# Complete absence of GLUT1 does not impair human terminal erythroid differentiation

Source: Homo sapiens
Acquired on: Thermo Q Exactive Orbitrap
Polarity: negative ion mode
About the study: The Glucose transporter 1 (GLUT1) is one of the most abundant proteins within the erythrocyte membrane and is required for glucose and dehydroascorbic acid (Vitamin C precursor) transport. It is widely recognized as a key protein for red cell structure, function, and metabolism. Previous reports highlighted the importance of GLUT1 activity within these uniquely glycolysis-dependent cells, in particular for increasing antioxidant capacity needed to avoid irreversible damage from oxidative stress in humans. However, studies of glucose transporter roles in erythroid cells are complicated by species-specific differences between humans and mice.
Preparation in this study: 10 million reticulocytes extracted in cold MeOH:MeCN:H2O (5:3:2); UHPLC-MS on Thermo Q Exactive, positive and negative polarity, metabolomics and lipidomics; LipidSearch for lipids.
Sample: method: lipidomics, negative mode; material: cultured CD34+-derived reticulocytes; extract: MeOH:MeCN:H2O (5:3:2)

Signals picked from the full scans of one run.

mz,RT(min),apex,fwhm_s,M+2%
736.492,3.09,7.5e4,3,-
732.518,3.09,7.0e4,2,-
808.551,3.09,5.7e4,6,-
139.086,3.09,3.2e4,15,-
724.492,3.09,2.4e4,8,-
756.481,3.09,2.0e4,2,-
961.606,3.10,1.2e5,3,-
777.577,3.10,1.0e5,4,-
580.339,3.10,1.0e5,3,-
240.058,3.10,9.6e4,3,-
241.056,3.10,8.6e4,3,-
788.523,3.10,8.5e4,8,-
842.591,3.10,6.9e4,6,-
393.299,3.10,6.3e4,2,-
866.591,3.10,5.2e4,11,-
863.577,3.10,4.1e4,4,-
153.867,3.10,3.5e4,15,-
844.605,3.10,3.0e4,6,-
180.923,3.10,2.2e4,7,-
909.606,3.10,2.0e4,3,-
250.145,3.11,1.6e5,3,-
740.522,3.11,1.3e5,7,-
395.244,3.11,1.0e5,5,-
882.529,3.11,7.0e4,3,-
757.551,3.11,4.5e4,3,-
804.517,3.11,4.2e4,11,-
977.583,3.11,3.8e4,4,-
875.146,3.11,2.6e4,8,-
437.208,3.11,2.3e4,11,-
269.176,3.11,2.3e4,4,-
461.364,3.13,1.4e5,3,-
1125.688,3.13,1.3e5,3,-
885.670,3.13,8.1e4,4,-
537.489,3.13,6.1e4,4,-
910.617,3.13,4.1e4,6,-
1010.585,3.13,3.5e4,4,-
227.989,3.13,2.1e4,13,-
745.503,3.13,1.4e5,3,-
766.503,3.13,6.2e4,2,-
915.476,3.13,3.2e4,4,-
450.296,3.13,3.2e4,11,-
507.478,3.14,1.5e5,5,-
893.492,3.14,8.8e4,3,-
925.455,3.14,4.8e4,3,-
1113.689,3.14,4.5e4,3,-
866.472,3.14,3.4e4,2,-
216.124,3.14,3.2e4,20,-
195.113,3.14,2.6e4,14,-
315.181,3.14,2.3e4,4,-
815.554,3.16,1.6e5,3,-
732.462,3.16,1.3e5,3,-
886.617,3.16,1.3e5,4,-
924.453,3.16,4.6e4,3,-
679.624,3.16,2.3e4,4,-
131.070,3.16,2.0e4,3,-
174.113,3.16,1.8e4,3,-
784.512,3.17,1.6e5,7,-
758.499,3.17,1.5e5,5,-
768.518,3.17,5.9e4,3,-
863.618,3.17,4.6e4,6,-
811.570,3.17,2.3e4,5,-
745.551,3.18,1.3e5,3,-
784.547,3.18,5.0e4,15,-
708.460,3.18,4.4e4,2,-
614.359,3.19,9.6e4,19,-
810.954,3.19,6.5e4,3,-
806.534,3.19,6.1e4,14,-
752.523,3.19,3.6e4,6,-
240.058,3.20,1.6e5,3,-
695.466,3.20,1.5e5,5,-
449.254,3.20,1.3e5,3,-
799.550,3.20,1.2e5,5,-
241.056,3.20,1.2e5,3,-
882.529,3.20,8.3e4,3,-
815.520,3.20,7.2e4,5,-
909.549,3.20,6.5e4,4,-
951.472,3.20,6.1e4,2,-
742.539,3.20,5.9e4,6,-
919.508,3.20,5.4e4,3,-
908.603,3.20,4.4e4,10,-
367.358,3.21,1.3e5,4,-
967.552,3.21,1.2e5,2,-
931.594,3.21,7.9e4,3,-
1267.787,3.21,7.5e4,2,-
721.480,3.21,6.2e4,7,-
635.563,3.21,4.9e4,3,-
166.039,3.21,4.2e4,3,-
1109.695,3.21,3.9e4,3,-
908.499,3.22,1.6e5,3,-
202.634,3.22,1.6e5,3,-
785.581,3.22,1.5e5,3,-
892.518,3.22,1.4e5,3,-
750.540,3.22,1.2e5,3,-
673.528,3.22,1.0e5,3,-
947.587,3.22,9.4e4,8,-
900.442,3.22,7.1e4,3,-
135.893,3.22,6.2e4,17,-
155.070,3.22,4.5e4,44,-
180.102,3.22,3.2e4,31,-
197.117,3.22,3.0e4,4,-
